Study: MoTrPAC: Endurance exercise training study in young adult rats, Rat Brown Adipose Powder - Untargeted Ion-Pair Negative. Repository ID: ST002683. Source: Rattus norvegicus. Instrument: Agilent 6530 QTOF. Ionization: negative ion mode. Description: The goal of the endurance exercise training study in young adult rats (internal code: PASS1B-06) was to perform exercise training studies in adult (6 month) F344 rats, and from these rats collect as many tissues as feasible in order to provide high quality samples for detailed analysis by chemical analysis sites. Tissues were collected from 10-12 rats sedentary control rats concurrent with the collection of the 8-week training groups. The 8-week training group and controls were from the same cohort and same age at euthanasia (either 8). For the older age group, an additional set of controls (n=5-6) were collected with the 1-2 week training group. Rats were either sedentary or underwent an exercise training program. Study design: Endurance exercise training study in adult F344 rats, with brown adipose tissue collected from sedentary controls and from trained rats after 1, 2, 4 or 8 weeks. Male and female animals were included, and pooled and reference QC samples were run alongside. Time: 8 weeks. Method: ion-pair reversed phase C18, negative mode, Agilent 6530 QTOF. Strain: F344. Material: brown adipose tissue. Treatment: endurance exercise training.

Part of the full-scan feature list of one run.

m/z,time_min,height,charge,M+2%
723.343,15.10,3.9e3,1,-
594.132,15.10,3.6e3,-,-
62.987,15.10,3.5e3,-,-
554.300,15.10,3.2e3,-,-
852.236,15.10,3.0e3,-,-
472.302,15.10,3.0e3,-,-
679.307,15.10,3.0e3,-,-
922.355,15.10,2.6e3,-,-
822.610,15.10,2.2e3,1,-
647.321,15.12,1.1e4,1,-
628.361,15.12,7.8e3,1,-
1161.630,15.12,4.5e3,1,-
611.271,15.12,3.7e3,-,-
405.261,15.12,3.2e3,-,-
567.288,15.12,2.8e3,-,-
464.278,15.12,2.6e3,-,-
1114.717,15.12,2.1e3,1,-
1076.654,15.13,9.5e3,1,-
680.363,15.13,8.9e3,1,-
1090.717,15.13,6.1e3,1,-
569.323,15.13,5.8e3,-,-
834.532,15.13,5.3e3,1,-
537.258,15.13,5.0e3,-,-
560.328,15.13,4.1e3,-,-
765.342,15.13,4.0e3,1,-
566.345,15.13,3.7e3,-,-
947.611,15.13,2.9e3,-,-
716.310,15.13,2.7e3,-,-
316.922,15.13,2.5e3,-,-
380.228,15.13,2.4e3,-,-
897.231,15.15,1.2e4,1,-
639.324,15.15,1.0e4,-,-
1137.631,15.15,9.6e3,1,20
636.351,15.15,8.2e3,1,-
573.423,15.15,5.5e3,1,-
569.320,15.15,5.4e3,-,-
544.289,15.15,5.2e3,-,-
1152.162,15.15,3.9e3,-,-
820.516,15.15,3.5e3,1,-
850.317,15.15,2.1e3,1,-
982.209,15.17,9.2e3,1,-
389.309,15.17,7.3e3,1,-
473.232,15.17,6.3e3,-,-
1067.186,15.17,5.6e3,1,-
607.261,15.17,4.9e3,-,-
574.335,15.17,4.9e3,-,-
367.232,15.17,2.8e3,-,-
457.402,15.17,2.6e3,-,-
919.512,15.17,2.5e3,1,-
558.209,15.17,2.3e3,-,-
305.249,15.17,2.2e3,-,-
592.323,15.17,2.2e3,-,-
594.268,15.18,6.4e3,-,-
572.304,15.18,6.4e3,1,-
656.365,15.18,5.8e3,1,25
593.368,15.18,4.8e3,1,-
486.876,15.18,4.4e3,-,-
571.854,15.18,4.2e3,-,-
656.831,15.18,3.6e3,-,-
1002.323,15.18,3.6e3,1,-
741.809,15.18,2.6e3,-,-
826.787,15.18,2.5e3,-,-
679.110,15.18,2.4e3,-,-
570.320,15.20,4.0e3,1,-
438.268,15.20,3.8e3,-,-
401.899,15.20,3.5e3,-,-
593.307,15.20,3.5e3,-,-
360.239,15.20,2.7e3,-,-
801.234,15.21,1.0e4,1,-
549.321,15.21,9.4e3,1,-
502.295,15.21,8.0e3,1,-
886.211,15.21,6.7e3,1,-
730.313,15.21,6.2e3,1,-
971.189,15.21,4.8e3,-,-
1056.165,15.21,3.6e3,-,-
231.943,15.21,3.1e3,-,-
801.531,15.21,3.1e3,-,-
1043.648,15.21,2.5e3,1,-
316.921,15.21,2.4e3,-,-
419.277,15.21,2.3e3,-,-
461.323,15.23,1.1e4,1,15
563.272,15.23,9.6e3,-,-
543.327,15.23,8.2e3,-,-
161.093,15.23,7.9e3,-,-
425.259,15.23,7.3e3,1,-
205.083,15.23,7.0e3,-,-
398.328,15.23,6.4e3,1,-
1046.670,15.23,5.5e3,-,-
926.671,15.23,4.9e3,1,-
386.195,15.23,4.7e3,-,-
940.624,15.23,4.6e3,1,-
1030.612,15.23,4.5e3,1,-
648.250,15.23,4.4e3,-,-
692.315,15.23,4.1e3,1,-
713.353,15.23,4.0e3,1,-
1067.648,15.23,3.8e3,-,-
673.369,15.23,3.6e3,-,-
414.359,15.23,3.5e3,1,-
719.274,15.23,3.4e3,-,-
417.334,15.23,3.3e3,-,-
